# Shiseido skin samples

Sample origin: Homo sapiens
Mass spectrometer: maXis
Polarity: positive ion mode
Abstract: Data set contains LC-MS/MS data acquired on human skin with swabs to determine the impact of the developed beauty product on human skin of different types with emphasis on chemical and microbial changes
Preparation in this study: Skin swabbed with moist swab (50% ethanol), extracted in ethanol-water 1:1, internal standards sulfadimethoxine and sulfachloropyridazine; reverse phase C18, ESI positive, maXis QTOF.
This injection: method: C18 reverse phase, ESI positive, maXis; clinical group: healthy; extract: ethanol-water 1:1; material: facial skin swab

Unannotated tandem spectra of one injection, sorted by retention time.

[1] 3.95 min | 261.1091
242.0046	100
193.1255	63

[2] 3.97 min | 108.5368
99.9024	12
99.5311	16
98.5131	100
97.5129	6
90.9410	15
90.5262	20

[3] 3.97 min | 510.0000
508.0031	42
507.4977	100
498.4936	67
473.0988	16
395.4836	18
353.2128	16
317.1639	16
247.9391	20
221.1351	18
87.0419	24

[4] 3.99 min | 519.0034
516.5031	59
516.0311	53
507.4906	100
505.0233	46
500.7772	58
498.4965	83
248.9363	50
232.1283	46
177.1086	96
137.0605	46

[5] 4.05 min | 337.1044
337.1069	100
321.8931	22
292.9900	22
285.1034	19
261.0134	23
242.1531	23
238.9351	19
174.0785	20
156.0902	21
123.0394	26

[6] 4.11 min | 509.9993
508.2599	14
507.9914	27
507.5028	100
498.4908	20
480.4891	14
451.4942	26
392.9326	13
367.1178	13
328.1139	13
133.0917	43

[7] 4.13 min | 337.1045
337.1044	100
320.8919	27
318.2198	19
308.9037	14
299.9017	15
278.0675	18
266.1077	14
225.0075	21
216.1002	28
174.1599	17

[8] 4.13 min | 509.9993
508.0076	76
507.5000	100
501.1783	28
498.4922	83
475.1398	26
452.5166	31
261.1248	26
148.1054	35
147.1027	45
103.0765	58

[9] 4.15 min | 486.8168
485.3020	100
480.5798	48
478.7675	74
469.2511	46
263.1154	50
261.0210	43
233.0595	51
177.1108	98
133.0868	42
107.0852	41

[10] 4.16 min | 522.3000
507.4873	48
498.4780	65
367.2226	44
310.9131	39
265.1673	46
243.1581	40
240.1227	49
133.0891	55
103.0762	100
89.0599	66

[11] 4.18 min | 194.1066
177.1297	35
176.9807	100
175.9752	27
174.9731	99
172.9547	29
161.0592	33
158.9715	79
135.1169	27
129.0543	40
116.9971	28

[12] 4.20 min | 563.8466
563.8417	35
561.3690	31
450.6508	27
342.3944	28
217.1207	28
174.0716	35
168.0714	28
147.0993	27
133.0866	81
103.0753	100

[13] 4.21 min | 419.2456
419.2469	100
417.2419	24
416.7289	23
396.6859	19
390.8545	20
329.8850	19
262.2061	19
217.1258	21
180.1075	19
133.0853	20

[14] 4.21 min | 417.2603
415.2113	78
387.8799	70
383.1934	81
378.3820	76
261.1170	71
232.0796	100
221.0924	93
217.1254	83
212.0868	98
126.0997	69

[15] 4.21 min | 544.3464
524.2161	63
369.1925	65
309.0955	72
254.1443	68
235.1470	71
177.1133	58
133.0872	100
131.1079	60
117.0907	69
89.0603	89

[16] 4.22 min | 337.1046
337.1043	100
335.2209	20
335.1686	15
308.9140	16
243.1633	13
243.1430	15
233.9692	17
232.8438	14
198.0845	16
101.0666	15

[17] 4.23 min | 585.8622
574.8757	52
572.3871	42
553.3392	60
529.5415	52
241.2127	41
235.1545	57
161.1115	43
133.0871	100
103.0734	62
89.0590	88

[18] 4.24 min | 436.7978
435.2800	48
435.2470	25
435.1541	30
412.8273	14
373.1715	12
283.1911	12
202.1019	14
162.1247	13
161.1143	15
103.0739	100

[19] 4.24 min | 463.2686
463.2666	100
461.2799	15
460.7876	10
419.9231	9
346.3014	8
191.1271	10
177.1097	12
147.1013	15
133.0815	11
103.0762	28

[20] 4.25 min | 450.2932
430.2675	34
371.9284	38
369.3613	32
354.0556	32
243.8667	47
221.0707	32
177.1142	78
161.1187	36
133.0834	100
89.0620	34

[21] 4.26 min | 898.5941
898.5971	100
896.6252	35
894.2763	32
873.3444	25
516.0765	28
433.7732	39
414.9166	27
303.1849	29
239.1499	31
103.0781	33

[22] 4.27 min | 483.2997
483.2975	21
481.3216	18
464.8828	21
462.8360	17
177.1125	63
161.1138	18
147.0998	31
133.0880	23
117.0901	41
103.0760	100

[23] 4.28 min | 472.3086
470.3575	29
448.8430	24
301.0983	26
263.0812	42
246.1470	25
182.1273	25
177.1137	37
147.0995	78
133.0859	100
103.0764	71

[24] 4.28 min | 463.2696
463.2729	100
460.7595	21
460.2636	27
425.9788	19
388.9019	21
261.1522	29
235.1562	26
133.0908	33
117.0942	23
103.0752	41

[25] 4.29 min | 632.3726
632.3658	100
630.3641	40
584.7504	31
532.6310	37
323.2049	41
166.0918	53
147.0985	45
133.1029	42
133.0872	59
117.0913	51

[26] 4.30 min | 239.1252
230.9246	100
227.0602	68
184.1253	79
183.9561	54
177.1119	15
161.1339	64

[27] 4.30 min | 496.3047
496.3087	20
467.0621	19
244.1638	23
195.1152	19
191.1296	33
177.1162	23
147.1016	74
133.0853	29
129.0885	21
103.0752	100

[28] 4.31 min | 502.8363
431.7585	23
405.9824	28
303.6994	25
287.6816	25
286.8845	25
179.1260	24
147.0990	87
117.0911	100
103.0745	70
87.0911	26

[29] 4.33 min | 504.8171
504.8132	83
503.2975	92
498.4929	60
392.2800	39
359.8690	52
321.3779	45
180.1039	62
134.0425	45
117.0907	83
103.0738	100

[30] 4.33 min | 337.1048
337.1083	100
313.0546	10
299.3079	9
293.3557	10
272.8972	11
270.1317	8
263.8804	18
207.0589	9
163.9637	11
162.0533	10

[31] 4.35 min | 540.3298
250.1652	23
191.1297	37
177.1131	20
162.1087	22
161.1180	19
147.1014	65
133.0858	33
117.0899	26
103.0740	100
89.0567	23

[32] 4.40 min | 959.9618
959.9619	100
958.1355	20
875.7627	24
526.6956	24
446.2745	19
327.1231	22
207.0985	25
191.0692	19
155.0674	20
103.0785	28

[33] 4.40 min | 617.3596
617.3582	100
615.3779	16
614.8834	15
614.3415	8
327.1998	9
239.1459	8
177.1102	11
173.0950	7
133.0857	15
103.0736	32

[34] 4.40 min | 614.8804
614.8783	60
612.9087	21
612.5047	24
369.2089	22
191.1316	20
169.1014	20
147.1048	53
133.0878	40
117.0896	26
103.0766	100

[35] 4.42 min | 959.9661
959.9745	100
957.6279	20
956.6417	49
917.6238	27
779.3351	23
731.4769	30
670.0137	28
493.1259	22
483.2692	21
412.0357	27

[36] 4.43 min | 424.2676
421.2385	71
419.2236	59
395.0662	53
235.1532	82
191.1282	85
161.1260	51
133.0898	100
117.0927	96
103.0759	85
89.0605	52

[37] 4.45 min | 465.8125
463.2646	17
254.1398	19
221.1409	16
177.1142	27
161.1192	16
147.1015	50
133.0869	33
117.0919	73
103.0749	100
89.0606	24

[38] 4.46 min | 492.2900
492.2904	100
490.3098	7
489.8117	13
489.2823	8
177.1108	13
147.1045	11
133.0849	7
117.0890	10
103.0757	27
89.0612	12

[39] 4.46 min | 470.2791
470.2763	100
369.2042	13
243.1192	17
205.1458	12
180.1117	14
177.1106	18
133.0859	21
103.0733	20
102.0706	13
90.0826	13

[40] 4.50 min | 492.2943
492.2939	100
257.8008	15
246.1494	22
191.1316	19
177.1115	20
147.1016	18
133.0883	37
117.0922	16
103.0738	33
87.0444	45

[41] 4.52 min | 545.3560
543.3220	17
253.1631	18
191.1264	23
177.1122	27
161.1156	26
147.1012	65
133.0841	60
129.0924	19
117.0926	71
103.0749	100

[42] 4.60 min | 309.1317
309.1299	100
307.2261	2
296.9256	3
291.1961	4
279.9199	3
278.9282	4
272.8810	3
254.8787	3
215.8960	3
115.0649	3

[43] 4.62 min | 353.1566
353.1573	100
331.1190	10
306.6642	14
259.9816	11
223.1655	10
219.2124	9
212.9204	12
200.1378	12
179.1448	11
133.0906	10

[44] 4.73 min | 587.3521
587.3489	100
584.8567	11
584.3303	3
403.2267	3
177.1146	5
147.1024	6
133.0851	12
131.1123	3
117.0900	5
103.0762	12

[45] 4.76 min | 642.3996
623.3918	27
358.2172	30
191.1356	38
177.1109	48
161.1161	45
147.1018	41
133.0861	62
131.1075	34
117.0938	92
103.0767	100

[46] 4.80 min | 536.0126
530.7854	56
231.1543	49
209.1200	50
196.0724	54
195.1245	49
177.1143	100
164.0891	59
151.0930	52
151.0395	48
89.0608	64

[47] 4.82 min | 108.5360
99.5310	25
98.5144	100
89.9627	22
88.5214	25

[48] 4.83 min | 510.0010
507.4948	100
507.3099	45
506.8061	56
502.3743	24
498.4867	41
462.9861	23
459.2534	19
453.9400	20
429.2638	24
177.1151	19

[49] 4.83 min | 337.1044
337.1042	100
335.2203	37
321.3788	14
316.8690	10
314.8424	16
303.1818	19
272.2726	16
243.8749	18
207.0797	11
203.0347	14

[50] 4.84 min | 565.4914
565.4912	54
295.2419	20
294.2399	100

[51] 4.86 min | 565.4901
565.4914	95
295.2449	18
294.2407	100
177.1129	5
103.0744	5

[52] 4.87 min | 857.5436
857.5438	100
853.6888	1
708.7665	1
580.2673	1
494.9763	1
294.2419	2
214.1311	1
133.0824	2
103.0763	1
89.0589	1

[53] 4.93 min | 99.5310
97.0299	100
88.0448	38
88.0250	93

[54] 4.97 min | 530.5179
528.8170	85
499.0048	56
369.2115	53
367.9363	60
353.2668	53
319.1876	81
285.0979	55
168.1078	65
133.0836	64
89.0582	100

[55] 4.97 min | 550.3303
550.3234	69
527.0109	58
455.3205	54
450.4483	54
303.8280	54
261.1495	48
229.1463	63
177.1088	50
155.0998	65
103.0764	100

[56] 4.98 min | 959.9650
959.9693	100
957.9858	13
793.4399	18
746.7871	13
647.0686	16
614.0964	15
550.7013	15
430.2383	15
303.1092	16
199.0185	12

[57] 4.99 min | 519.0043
517.5005	26
507.9934	42
507.4979	100
502.4850	33
439.9995	25
424.4768	27
345.8135	36
174.1055	31
117.0918	27
95.0855	24

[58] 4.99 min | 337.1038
337.1031	100
335.2926	14
335.2182	10
335.1766	15
317.1638	6
304.1834	9
303.1653	9
289.1290	14
273.0972	4
233.0344	9

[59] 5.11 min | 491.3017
491.3023	100
488.7939	13
488.2975	7
161.1158	9
148.1054	5
147.1003	7
133.0851	14
118.0907	5
117.0916	16
103.0772	13

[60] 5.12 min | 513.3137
513.3119	100
511.3173	7
510.8002	6
510.3023	9
177.1093	7
175.1286	5
147.1022	17
133.0851	10
117.0876	8
103.0759	12

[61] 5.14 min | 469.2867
469.2895	100
467.2908	10
466.2862	8
452.2750	8
201.1316	6
191.1249	5
189.1175	6
133.0908	8
117.0918	10
103.0764	8

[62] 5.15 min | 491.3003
491.2981	100
489.2955	14
489.2514	9
488.7883	14
488.2892	12
481.3034	8
153.1080	9
131.1028	10
117.0889	28
103.0767	23

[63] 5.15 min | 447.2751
447.2738	100
444.7697	14
444.2603	18
371.2242	10
271.9251	9
215.1217	9
213.1080	9
177.1298	8
117.0911	21
89.0607	20

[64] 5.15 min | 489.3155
429.0961	33
374.1993	42
368.0822	33
359.6795	39
358.1992	42
133.1059	37
133.0872	49
117.0917	100
103.0750	40
101.0611	57

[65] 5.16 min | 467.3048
422.8354	20
398.7784	20
344.2083	23
161.1147	22
160.0998	21
147.1011	51
133.0857	28
131.1063	31
117.0888	35
103.0756	100

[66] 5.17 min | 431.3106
431.3049	19
416.2147	15
415.2108	34
347.1866	15
342.6744	13
297.1329	23
281.1382	18
254.2445	100
119.0847	48
89.0629	34

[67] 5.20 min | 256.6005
254.0973	77
246.1057	27
245.0890	100
241.0386	32
236.0896	57
178.0551	36
164.9265	35
146.9952	26
135.0860	45
98.9769	29

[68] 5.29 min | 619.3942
617.3493	23
257.1396	11
191.1353	12
177.1121	34
161.1167	15
147.1017	23
133.0851	33
117.0903	56
103.0747	100
87.0796	11

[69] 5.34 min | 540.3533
540.3523	26
205.1436	25
177.1102	49
175.1342	18
147.1027	47
133.0859	25
131.1059	20
117.0901	100
103.0755	53
89.0621	18

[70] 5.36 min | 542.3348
542.3340	100
539.8589	12
191.1283	9
177.1120	15
161.1130	10
158.0884	9
147.1027	22
133.0859	35
117.0925	14
103.0757	29

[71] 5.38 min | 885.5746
885.5765	100
881.6106	3
881.3626	2
747.4439	2
619.2172	2
531.9476	2
399.3482	2
189.0371	2
132.0992	4
125.0917	2

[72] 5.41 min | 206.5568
204.0553	12
199.0144	6
197.0128	7
195.0440	9
188.1533	5
184.0070	5
179.0040	22
170.9621	6
160.9920	13
105.0329	100

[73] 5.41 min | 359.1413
359.1394	100
357.2798	9
342.1387	12
341.3789	8
341.1291	73
323.1265	15
190.9535	18
149.0603	12
136.9184	8
95.0832	9

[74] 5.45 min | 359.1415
359.1384	66
342.1282	13
341.1326	100
339.2303	13
323.1173	42
305.1155	12
255.2294	39
190.9550	44
172.9394	19
132.1033	15

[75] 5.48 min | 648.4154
646.3727	41
177.1098	24
175.1322	31
161.1160	36
147.0991	68
133.0842	37
131.1077	40
117.0907	62
103.0754	100
101.0603	19

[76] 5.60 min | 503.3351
205.1413	30
191.1279	32
177.1137	53
175.1326	41
165.0990	28
161.1142	37
133.0851	32
117.0906	86
103.0745	100
89.0617	33

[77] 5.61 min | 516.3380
507.4925	70
275.1666	39
230.1467	28
191.1281	71
175.1299	34
147.1054	40
133.0882	27
131.1071	72
117.0904	100
103.0762	88

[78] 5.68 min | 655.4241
337.2272	14
315.1780	14
284.1818	15
205.1427	14
161.1185	54
147.1002	35
133.0859	29
117.0912	100
103.0754	70
89.0604	19

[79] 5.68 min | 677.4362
675.8975	38
675.3870	28
551.8016	34
191.1290	69
177.1087	45
148.0853	29
147.1033	33
133.0865	58
117.0885	100
103.0757	78

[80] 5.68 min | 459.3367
340.2887	9
283.2792	11
282.2794	100
238.1471	13
205.1467	10
177.1096	13
133.0858	8
131.1050	23
117.0923	20
103.0733	14

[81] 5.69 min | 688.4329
688.4316	100
685.9431	21
641.3572	7
615.0078	7
403.1845	8
253.1549	7
213.1057	9
163.1715	8
131.1038	10
117.0906	14

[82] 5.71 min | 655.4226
653.8692	42
653.3879	49
177.1126	46
162.1063	24
161.1192	25
133.0826	25
131.1080	38
117.0917	100
104.0775	38
103.0730	30

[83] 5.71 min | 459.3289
459.3339	100
438.3442	11
424.7182	11
352.3726	10
282.2783	24
233.1734	8
221.1378	15
133.0831	17
117.0894	11
89.0623	11

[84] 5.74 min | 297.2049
297.2025	100
295.2246	7
284.1221	9
279.0511	9
277.9327	6
275.1498	6
245.8830	6
181.0551	9
166.0800	7
81.0668	6

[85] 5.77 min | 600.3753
600.3722	100
597.8795	18
588.7587	6
428.8579	6
274.1800	7
238.1507	6
147.0992	6
131.1035	6
117.0916	15
103.0746	13

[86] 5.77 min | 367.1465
367.1445	100
365.1376	17
350.1402	15
349.1521	27
347.1887	13
323.2131	16
305.2018	49
287.1848	83
261.1717	22
243.1609	38

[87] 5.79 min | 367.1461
367.1491	100
323.2061	21
305.1964	42
288.1941	18
287.1909	43
262.1784	15
261.1715	25
243.1619	32
241.1478	31
223.1379	16

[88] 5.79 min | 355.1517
355.1542	100
353.1495	5
338.2836	6
317.8455	7
231.0478	6
211.1017	5
142.9392	8
125.0232	8
96.0955	6
91.0535	5

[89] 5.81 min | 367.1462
367.1476	100
305.1986	45
297.1914	6
289.2241	6
289.1878	5
287.1898	23
279.1884	5
269.1801	13
243.1662	9
241.1462	6

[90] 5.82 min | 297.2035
297.2050	100
295.2230	13
276.0854	8
275.2615	8
273.1380	5
208.0961	5
200.0487	6
193.1183	8
193.0341	4
163.0742	7

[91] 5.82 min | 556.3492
556.3499	100
554.3882	9
340.2111	8
214.1872	8
186.0904	8
174.1006	9
147.1146	8
131.1049	25
118.0948	8
117.0899	28

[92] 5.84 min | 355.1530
355.1582	100
353.2937	11
353.2619	13
353.2230	12
328.8553	9
297.1602	13
290.8961	14
271.2476	12
218.0135	14
196.1235	10

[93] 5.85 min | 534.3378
534.3383	100
532.3511	12
531.8300	10
429.3385	8
398.8861	8
284.8532	6
187.0710	6
149.1157	7
117.0976	11
85.0642	7

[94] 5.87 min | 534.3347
534.3327	100
532.3325	26
531.8399	26
414.8565	21
413.8340	21
340.8499	24
252.1596	20
177.1104	32
117.0910	20
103.0749	31

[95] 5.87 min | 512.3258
512.3281	100
507.4911	10
428.5114	13
381.0912	10
276.1604	13
257.1308	12
245.1544	11
131.1004	11
117.0932	28
103.0724	13

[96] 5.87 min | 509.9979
507.9911	42
507.4983	100
498.4827	54
227.1965	37
218.0945	32
209.1350	43
191.1304	39
131.1069	52
117.0902	40
103.0769	33

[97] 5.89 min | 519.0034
517.3336	100
507.5037	55
498.4883	27
498.3150	14
399.7967	14
395.4763	13
317.1536	12
252.1387	12
133.0825	12
113.0634	18

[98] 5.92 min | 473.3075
473.3079	100
471.3741	9
471.2856	10
434.8762	9
400.1821	12
377.0357	8
361.8726	8
231.0554	8
179.0134	9
146.0515	9

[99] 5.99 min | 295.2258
293.2111	76
288.1769	28
277.2176	31
246.8625	43
245.1454	31
245.1008	55
237.2234	45
233.2373	45
191.0748	100
167.0239	56

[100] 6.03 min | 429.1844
429.1797	37
412.1769	24
411.1688	100
393.1565	27
331.2123	27
287.1907	15
261.1746	14
259.1694	15
243.1574	17
225.1534	23

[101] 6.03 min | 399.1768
399.1826	100
397.2968	56
397.1643	12
370.8868	10
345.1852	9
341.1967	9
331.2172	13
239.2368	10
220.1347	9
142.9366	14

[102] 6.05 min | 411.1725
411.1710	100
393.1684	21
354.4220	21
353.0468	23
331.2182	66
318.8823	24
244.1633	32
241.1455	18
229.0733	23
225.1506	32

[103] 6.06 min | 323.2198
323.2202	100
321.2320	26
307.8857	29
300.9039	25
284.9014	24
257.8246	13
227.1141	26
227.0892	38
151.0732	17
143.0804	19

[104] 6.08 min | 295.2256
293.2143	96
278.2174	63
277.2159	100
274.3007	59
273.1387	93
251.0854	64
235.0822	57
123.1160	69
113.0923	48
95.0826	71

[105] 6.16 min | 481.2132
481.2155	100
419.2682	17
402.2552	5
401.2552	13
375.2445	9
357.2316	7
287.1884	6
261.1740	6
243.1626	9
225.1545	7

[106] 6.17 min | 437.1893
437.1934	100
420.1735	13
419.1848	46
384.7713	13
383.1588	19
301.0609	18
269.9130	15
259.1656	15
227.2065	14
183.1764	15

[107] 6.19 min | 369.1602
369.1619	100
322.2887	15
305.1996	14
245.0699	17
219.8903	16
208.9679	48
192.8862	15
191.0286	21
190.9576	79
136.9198	29

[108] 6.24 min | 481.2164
481.2140	100
479.3459	15
464.4060	10
452.1885	9
419.2742	13
406.3407	11
401.2578	14
314.8564	9
313.1972	12
277.8482	9

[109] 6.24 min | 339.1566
339.1546	100
322.8863	22
299.1882	24
296.2924	97
277.0905	22
254.8681	21
245.8730	28
228.1187	25
189.0858	27
142.9380	24

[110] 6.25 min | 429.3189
426.3734	24
399.7125	25
378.1902	30
351.9947	24
309.2811	100
298.2228	26
249.0958	24
247.0824	24
176.0306	28
149.1052	28

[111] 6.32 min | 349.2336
349.2346	100
331.3063	15
327.1559	11
314.0280	9
308.9147	10
308.8641	9
269.8416	9
263.8925	14
175.1464	8
164.0693	9

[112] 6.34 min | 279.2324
279.2361	100
269.9235	39
251.9022	31
220.2155	31
175.1454	26
167.1061	55
149.0962	37
135.0876	34
121.0617	41
95.0859	46

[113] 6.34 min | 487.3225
487.3252	100
479.1662	10
451.8198	10
401.1499	11
326.1891	11
302.1119	14
293.1726	12
229.1372	12
177.1116	14
133.0868	21

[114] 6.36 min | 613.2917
613.2932	100
534.3375	4
533.3340	13
490.3114	4
321.1198	5
277.0945	9
251.0843	5
241.2181	7
234.0803	4
189.0424	6

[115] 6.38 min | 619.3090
619.3080	100
540.4154	6
539.8946	4
539.4134	10
539.3511	4
500.3687	7
499.3507	8
254.2169	6
253.2134	7
133.0855	6

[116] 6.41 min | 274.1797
274.1806	100
264.1653	8
255.2145	9
239.1495	11
238.1510	45
202.1234	22
187.0608	8
175.0984	12
143.0395	8
136.1208	9

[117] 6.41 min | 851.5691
851.5691	100
825.5295	4
808.0287	4
701.4092	3
691.9768	3
681.4322	3
548.3337	3
497.8212	3
395.1782	3
365.1764	4

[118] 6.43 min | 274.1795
274.1790	100
265.1692	6
238.1525	15
219.0849	7
202.1235	7
201.0751	6
174.0945	7
166.0919	8
155.1429	6
129.0223	8
